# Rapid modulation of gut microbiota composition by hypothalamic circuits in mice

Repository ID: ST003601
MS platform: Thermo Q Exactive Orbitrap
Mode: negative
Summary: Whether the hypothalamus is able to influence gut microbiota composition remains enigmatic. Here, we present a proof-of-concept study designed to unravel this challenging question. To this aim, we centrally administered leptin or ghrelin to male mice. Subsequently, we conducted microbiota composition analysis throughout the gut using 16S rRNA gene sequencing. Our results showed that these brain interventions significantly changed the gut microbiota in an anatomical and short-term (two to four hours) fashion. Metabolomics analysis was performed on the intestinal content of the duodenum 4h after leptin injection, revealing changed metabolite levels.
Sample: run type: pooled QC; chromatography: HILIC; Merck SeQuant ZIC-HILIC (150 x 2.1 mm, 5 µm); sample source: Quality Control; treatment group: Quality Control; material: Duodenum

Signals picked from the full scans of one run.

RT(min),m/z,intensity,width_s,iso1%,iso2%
8.52,450.2857,3.3e4,29,-,-
8.57,209.0673,6.7e5,16,-,-
8.57,318.1494,6.4e5,10,-,-
8.57,357.2148,6.4e5,29,15,-
8.57,220.0831,6.0e5,13,-,-
8.57,237.0256,5.9e5,13,-,-
8.57,119.0363,5.5e5,13,-,-
8.57,427.2563,5.4e5,13,-,-
8.57,99.0096,4.6e5,13,-,-
8.57,137.1058,4.5e5,10,-,-
8.57,129.0207,4.2e5,16,-,-
8.57,261.1241,4.1e5,9,30,-
8.57,101.0255,3.6e5,13,-,-
8.57,227.1408,3.6e5,19,-,-
8.57,276.0175,3.0e5,10,-,-
8.57,112.0530,3.0e5,26,-,-
8.57,142.9997,2.8e5,29,-,-
8.57,383.2302,2.6e5,16,-,-
8.57,91.0281,2.4e5,19,-,-
8.57,298.1772,1.9e5,29,-,-
8.57,111.0101,1.9e5,13,-,-
8.57,172.9588,1.8e5,16,-,-
8.57,456.2824,1.7e5,16,-,-
8.57,486.2927,1.7e5,26,-,-
8.57,331.2072,1.6e5,26,-,-
8.57,500.3090,1.5e5,22,-,-
8.57,405.2149,1.3e5,25,-,-
8.57,120.0138,1.2e5,22,-,-
8.57,461.2407,1.1e5,16,-,-
8.57,412.2198,9.8e4,9,-,-
8.57,403.2017,8.9e4,32,-,-
8.57,85.0300,8.9e4,26,-,-
8.57,193.0363,6.8e4,36,-,-
8.57,269.0876,6.6e4,19,-,-
8.57,168.0677,5.9e4,25,-,-
8.57,91.0192,5.2e4,32,-,-
8.57,158.0582,3.6e4,62,-,-
8.57,136.0527,3.5e4,19,-,-
8.63,322.1541,4.8e5,10,-,-
8.63,242.0521,3.9e5,16,-,-
8.63,289.0691,2.9e5,13,-,-
8.63,415.2561,2.7e5,13,-,-
8.63,71.0139,2.5e5,45,-,-
8.63,296.6171,2.4e5,13,-,-
8.63,407.2064,2.3e5,13,-,-
8.63,324.1511,1.3e5,13,-,-
8.63,362.1753,1.3e5,19,-,-
8.63,133.0101,1.1e5,16,-,-
8.63,327.0938,9.8e4,19,-,-
8.63,183.0053,7.0e4,39,-,-
8.63,159.0674,6.6e4,32,-,-
8.63,139.0049,6.6e4,36,-,-
8.63,126.0210,6.1e4,138,-,-
8.63,114.0208,5.7e4,19,-,-
8.63,138.0321,5.2e4,45,-,-
8.63,165.0316,4.2e4,32,-,-
8.63,84.9437,4.1e4,29,-,-
8.63,114.9911,3.7e4,25,-,-
8.63,141.0318,3.6e4,19,-,-
8.63,145.0882,3.2e4,42,-,-
8.68,86.0001,5.6e5,110,-,-
8.68,68.9958,5.1e5,25,-,-
8.68,468.2826,4.7e5,13,21,-
8.68,294.6013,3.8e5,13,-,-
8.68,190.9294,3.8e5,29,-,-
8.68,578.2466,2.9e5,13,-,-
8.68,496.2731,1.9e5,13,-,-
8.68,80.9656,1.5e5,16,-,-
8.68,391.1993,1.4e5,13,-,-
8.68,442.2676,1.3e5,19,-,-
8.68,100.0048,7.4e4,16,-,-
8.68,63.9926,5.3e4,35,-,-
8.68,166.0156,5.2e4,29,-,-
8.68,94.0054,4.5e4,35,-,-
8.68,129.0321,4.1e4,42,-,-
8.68,91.0236,4.0e4,25,-,-
8.68,183.0571,2.8e4,19,-,-
8.73,387.2253,7.2e5,16,-,-
8.73,237.1015,4.9e5,20,-,-
8.73,182.9829,2.2e5,26,-,-
8.73,425.1987,2.0e5,13,-,-
8.73,239.0985,1.8e5,16,-,-
8.73,354.1261,1.7e5,13,-,-
8.73,513.3038,9.6e4,19,-,-
8.73,160.0449,6.4e4,78,-,-
8.73,530.3184,5.7e4,13,-,-
8.73,403.3069,5.3e4,25,-,-
8.73,115.0414,3.8e4,35,-,-
8.79,401.2408,7.0e5,16,20,-
8.79,316.1881,6.2e5,13,-,-
8.79,343.1990,3.9e5,10,-,-
8.79,352.1648,3.8e5,13,-,-
8.79,124.0165,2.7e5,13,-,-
8.79,500.2718,7.8e4,13,-,-
8.79,188.0572,4.8e4,26,-,-
8.79,69.0095,2.9e4,23,-,-
8.84,233.0968,4.5e5,20,-,-
8.84,192.0343,4.3e5,26,-,-
8.84,393.1908,3.3e5,23,22,36
8.84,429.2354,3.1e5,16,-,-
8.84,211.0021,2.8e5,23,-,-
8.84,245.0071,2.3e5,33,-,-
8.84,413.2408,2.2e5,13,-,-
8.84,348.1602,2.0e5,13,-,-
8.84,443.2514,2.0e5,16,-,-
8.84,176.0438,1.5e5,13,-,-
8.84,210.9840,1.4e5,132,-,-
8.84,390.1703,9.6e4,16,-,-
8.84,478.2434,8.0e4,16,-,-
8.84,96.9705,7.2e4,20,-,-
8.84,242.0785,7.2e4,13,-,-
8.84,226.0130,7.2e4,23,-,-
8.84,173.0826,6.9e4,26,-,-
8.84,287.0076,6.6e4,16,-,-
8.84,180.9007,6.1e4,20,-,-
8.84,427.1611,5.9e4,20,-,-
8.84,423.2753,4.0e4,45,-,-
8.84,84.9518,3.4e4,20,-,-
8.90,283.0782,5.9e5,13,-,-
8.90,358.1986,3.8e5,13,15,-
8.90,187.8618,2.1e5,23,-,-
8.90,228.0107,1.9e5,39,-,-
8.90,174.0467,1.8e5,13,-,-
8.90,288.9751,1.7e5,29,-,-
8.90,340.1106,1.6e5,10,-,-
8.90,425.1629,1.5e5,10,-,-
8.90,389.1871,1.0e5,16,-,-
8.90,472.2771,6.9e4,39,-,-
8.90,194.0136,5.8e4,26,-,-
8.95,415.2199,5.6e5,13,-,-
8.95,344.1831,4.9e5,20,-,-
8.95,247.0042,6.2e4,29,-,-
9.01,566.3468,5.2e5,13,-,-
9.06,80.9777,2.1e5,32,-,-
9.06,80.9944,6.5e4,13,-,-
9.12,267.1114,6.8e5,13,-,-
9.12,431.2511,3.5e5,13,-,-
9.12,217.1197,3.1e5,16,-,-
9.12,428.2518,3.0e5,13,-,-
9.12,467.2280,2.6e5,16,-,-
9.12,308.1382,2.6e5,23,-,-
9.12,381.2145,1.6e5,13,-,-
9.12,284.0904,1.6e5,13,-,-
9.12,464.2279,1.3e5,23,-,-
9.12,458.2620,1.2e5,36,-,-
9.12,82.9544,1.1e5,36,-,-
9.12,248.1141,1.1e5,16,-,-
9.12,328.1882,1.0e5,23,-,-
9.12,457.1856,1.0e5,16,-,-
9.12,411.1477,7.9e4,20,-,-
9.12,255.2321,6.7e4,29,-,-
9.12,112.0417,5.5e4,20,-,-
9.12,190.0552,4.2e4,71,-,-
9.17,144.9711,6.8e5,13,-,-
9.17,205.8403,6.0e5,13,-,-
9.17,154.0588,5.9e5,10,-,-
9.17,207.8373,5.7e5,13,-,-
9.17,181.0728,5.6e5,13,-,-
9.17,130.9585,5.3e5,13,-,-
9.17,512.2684,5.1e5,13,-,-
9.17,348.1602,4.5e5,13,-,-
9.17,196.8121,4.2e5,20,-,-
9.17,125.9477,3.9e5,20,-,-
9.17,301.0958,3.7e5,13,-,-
9.17,74.9404,3.6e5,20,-,-
9.17,275.0536,3.6e5,16,-,-
9.17,80.9728,3.4e5,26,-,-
9.17,384.1363,3.2e5,10,-,-
9.17,92.9287,2.9e5,19,-,-
9.17,145.0154,2.6e5,26,-,-
9.17,223.9005,2.6e5,16,-,-
9.17,203.7999,2.5e5,10,-,-
9.17,185.0231,2.0e5,19,-,-
9.17,200.9555,1.9e5,26,-,-
9.17,209.8346,1.9e5,16,-,-
9.17,162.8329,1.7e5,29,-,-
9.17,94.9259,1.7e5,16,-,-
9.17,132.9554,1.5e5,26,-,-
9.17,125.8742,1.5e5,42,-,-
9.17,134.8960,1.4e5,13,-,-
9.17,127.8713,1.4e5,29,-,-
9.17,153.8698,1.1e5,20,-,-
9.17,310.1354,1.1e5,23,-,-
9.17,80.9557,1.0e5,20,-,-
9.17,88.9886,1.0e5,29,-,-
9.17,177.9141,9.0e4,32,-,-
9.17,197.0134,8.7e4,42,-,-
9.17,190.0188,8.1e4,29,-,-
9.17,494.2385,7.8e4,29,-,-
9.22,221.9033,7.1e5,39,-,-
9.22,309.1127,5.3e5,13,-,-
9.22,272.1614,3.5e5,23,-,-
9.22,484.2774,1.8e5,19,-,-
9.22,191.0206,1.5e5,58,-,-
9.22,168.9822,1.4e5,58,-,-
9.22,202.9525,1.0e5,19,-,-
9.22,96.9705,9.6e4,26,-,-
9.22,205.0360,6.9e4,55,-,-
9.22,94.0122,6.8e4,29,-,-
9.22,502.2877,6.8e4,23,-,-
